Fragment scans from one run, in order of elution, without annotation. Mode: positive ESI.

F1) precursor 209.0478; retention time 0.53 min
strong (>30%): 176.9738 187.9165 204.9687 205.9272
medium (5-30%): 158.9632 170.9139 186.9582 188.9246
weak (<5%): 59.0498 135.0232 140.9528 169.9052 185.9227 203.9115 203.9349

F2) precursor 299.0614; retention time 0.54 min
strong (>30%): 280.8981
medium (5-30%): 274.9321 276.8986 282.8961
weak (<5%): 59.0498 74.0971 133.1011 159.1169 173.1324 176.9734 204.9686 230.9842 253.1948 275.8902 299.0605

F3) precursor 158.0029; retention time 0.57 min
strong (>30%): 55.9351 78.9975 106.9922 125.0025 128.9507
medium (5-30%): 63.0027 70.9584 72.9377 88.9689 90.9481 97.0079 107.9506 113.9639 135.9453 146.9612 153.9558
weak (<5%): 56.9429 60.9871 71.9299 89.9403 117.9349 137.0388

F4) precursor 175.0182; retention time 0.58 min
strong (>30%): 55.9351 106.9922 125.0026
medium (5-30%): 63.0027 71.9299 72.9377 78.9976 90.9481 97.0079 128.9508 135.9453 136.9311 137.0388 147.0232 153.9558 154.9416 158.9630 172.9521 175.0181
weak (<5%): 102.9480 105.9351 165.0337

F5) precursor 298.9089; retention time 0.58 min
strong (>30%): 280.8981 298.9086
medium (5-30%): 276.8987 282.8961
weak (<5%): 74.0969 133.1013 159.1172 173.1324 176.9737 204.9686 253.1951 271.0151 275.8904

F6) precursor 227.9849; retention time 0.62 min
strong (>30%): 176.9736 187.9167 204.9688 205.9273
medium (5-30%): 55.9351 59.0498 90.9482 158.9626 169.9060 170.9140 185.9011 186.9582 187.9886 188.9247 203.9119 216.9480 227.9842
weak (<5%): 71.9299 72.9376 203.0495 207.9443 218.0006

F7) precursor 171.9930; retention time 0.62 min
strong (>30%): 106.9922 125.0026
medium (5-30%): 57.0342 78.9976 89.9403 97.0080 107.9506 130.9665 131.0855 147.0231 148.9770
weak (<5%): 53.9397 55.9351 63.0028 72.9377 90.9481 121.0078 125.9611 139.0181 146.0810 150.0142 165.0338

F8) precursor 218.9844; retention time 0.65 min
strong (>30%): 137.0388 139.0345 172.9520 179.0656 196.9324
medium (5-30%): 55.9351 59.0498 78.9975 80.0268 84.9603 97.0079 120.0576 136.9309 154.9420 172.9765 177.0337 178.9695 190.9632 191.0484 198.9256 207.9435 216.9476

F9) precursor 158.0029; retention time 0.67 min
strong (>30%): 55.9350 106.9921 125.0025 128.9507
medium (5-30%): 63.0027 72.9377 78.9975 88.9688 90.9481 97.0079 107.9506 113.9639 135.9452 146.9612 153.9558
weak (<5%): 56.9428 70.9584 89.9403 105.9351 117.9349 125.9611 137.0388

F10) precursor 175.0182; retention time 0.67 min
strong (>30%): 55.9351 106.9922 125.0026
medium (5-30%): 63.0027 71.9299 72.9376 78.9975 90.9481 97.0079 128.9508 135.9453 136.9311 137.0388 146.9612 147.0231 153.9558 154.9415 158.9629 172.9522 175.0181
weak (<5%): 102.9480 105.9351

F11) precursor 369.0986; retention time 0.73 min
strong (>30%): 74.0970 136.9311 154.9417 172.9522 212.9834 230.9939 271.0251
medium (5-30%): 59.0499 73.0475 91.0579 190.9624 194.9731 217.7797 253.0141 256.9406 285.0097 310.8597 312.8565 328.8698 330.8672 342.8932 358.8878

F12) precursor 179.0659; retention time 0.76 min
strong (>30%): 176.9737
medium (5-30%): 139.0345 158.9627
weak (<5%): 99.0036

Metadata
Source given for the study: environmental samples
Instrument: Q Exactive HF
Preparation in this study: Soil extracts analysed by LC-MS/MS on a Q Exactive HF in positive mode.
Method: positive mode LC-MS/MS, Q Exactive HF
Material: forest soil
Setting: forest
Dataset: Tuebingen Forest Soil Meta-Metabolome
MassIVE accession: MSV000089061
